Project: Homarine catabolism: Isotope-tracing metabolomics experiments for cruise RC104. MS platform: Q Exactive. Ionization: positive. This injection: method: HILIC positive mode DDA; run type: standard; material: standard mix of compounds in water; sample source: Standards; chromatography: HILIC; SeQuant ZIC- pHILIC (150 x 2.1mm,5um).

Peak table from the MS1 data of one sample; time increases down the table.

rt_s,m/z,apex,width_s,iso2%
154,137.984,1.3e4,23,-
154,83.101,9.3e3,15,-
154,251.038,9.0e3,24,-
154,259.169,8.0e3,14,-
156,226.211,1.0e4,29,-
156,255.021,9.2e3,21,-
156,112.100,7.7e3,55,-
156,172.152,7.7e3,28,-
156,140.021,6.8e3,18,-
157,162.907,8.7e3,21,-
157,162.929,7.8e3,14,-
157,162.112,7.5e3,8,-
158,154.097,3.3e4,29,-
158,93.022,1.0e4,75,-
160,215.223,6.7e3,14,-
160,195.123,6.5e3,16,-
161,89.071,1.4e4,46,-
161,213.094,1.1e4,16,-
161,109.101,6.7e3,33,-
162,509.185,9.5e3,36,-
162,118.123,8.0e3,71,-
164,215.089,9.8e3,33,-
164,208.118,8.4e3,26,-
167,303.035,1.7e4,30,-
167,327.054,1.5e4,49,-
167,286.070,8.8e3,42,-
167,241.011,8.4e3,29,-
168,243.097,3.0e4,32,-
168,225.037,1.2e4,52,-
168,128.054,1.0e4,32,-
168,281.053,8.1e3,27,-
170,372.039,1.7e4,41,-
170,306.093,1.2e4,25,-
170,225.109,1.1e4,36,-
171,84.058,3.2e4,54,-
171,592.147,1.7e4,25,-
171,305.059,1.5e4,34,-
171,591.152,7.6e3,17,-
171,392.287,7.0e3,27,-
171,338.181,6.8e3,15,-
173,373.133,3.0e4,34,-
173,312.229,1.1e4,56,-
173,99.044,8.5e3,45,-
174,476.167,2.2e4,26,-
174,366.031,1.2e4,37,-
174,507.170,9.1e3,30,-
176,485.187,7.5e3,19,-
176,313.143,6.6e3,33,-
177,120.048,9.0e3,36,-
177,121.032,7.7e3,25,-
177,193.095,6.8e3,66,-
179,266.083,1.6e4,34,-
179,81.034,7.8e3,17,-
180,154.119,2.1e4,42,-
180,167.037,1.9e4,33,-
180,215.089,1.0e4,20,-
181,167.093,2.4e4,26,-
181,236.073,9.1e3,65,-
181,195.123,6.7e3,16,-
181,404.997,6.7e3,30,-
183,304.248,8.0e3,46,-
183,213.094,7.3e3,28,-
183,186.185,6.9e3,7,-
183,228.232,6.7e3,40,-
183,199.169,6.6e3,38,-
184,176.143,1.3e4,29,-
186,195.006,1.1e4,40,-
186,369.190,7.7e3,27,-
186,420.332,6.9e3,43,-
186,67.030,6.6e3,16,-
187,435.034,1.2e4,35,-
187,367.215,8.9e3,43,-
187,316.188,8.1e3,30,-
187,259.169,7.8e3,28,-
187,399.358,6.8e3,16,-
188,215.089,1.1e4,14,-
188,117.066,1.1e4,51,-
188,131.082,7.5e3,41,-
190,216.066,6.5e3,14,-
191,367.332,9.3e3,70,-
191,258.279,6.8e3,20,-
193,262.144,8.3e3,18,-
194,358.233,1.2e4,59,-
194,475.130,1.1e4,43,-
194,304.284,1.0e4,40,-
195,180.138,1.8e4,54,-
195,493.327,1.0e4,30,-
195,229.191,7.1e3,48,-
196,102.034,1.6e4,12,-
196,166.677,1.2e4,17,-
196,354.336,1.1e4,20,-
196,168.946,1.0e4,17,-
196,225.042,9.8e3,14,-
196,381.195,8.0e3,24,-
196,180.109,7.0e3,13,-
198,229.068,3.1e4,128,-
198,82.049,1.2e4,42,-
198,155.118,8.8e3,34,-
198,98.080,8.1e3,42,-
198,194.129,7.9e3,9,-
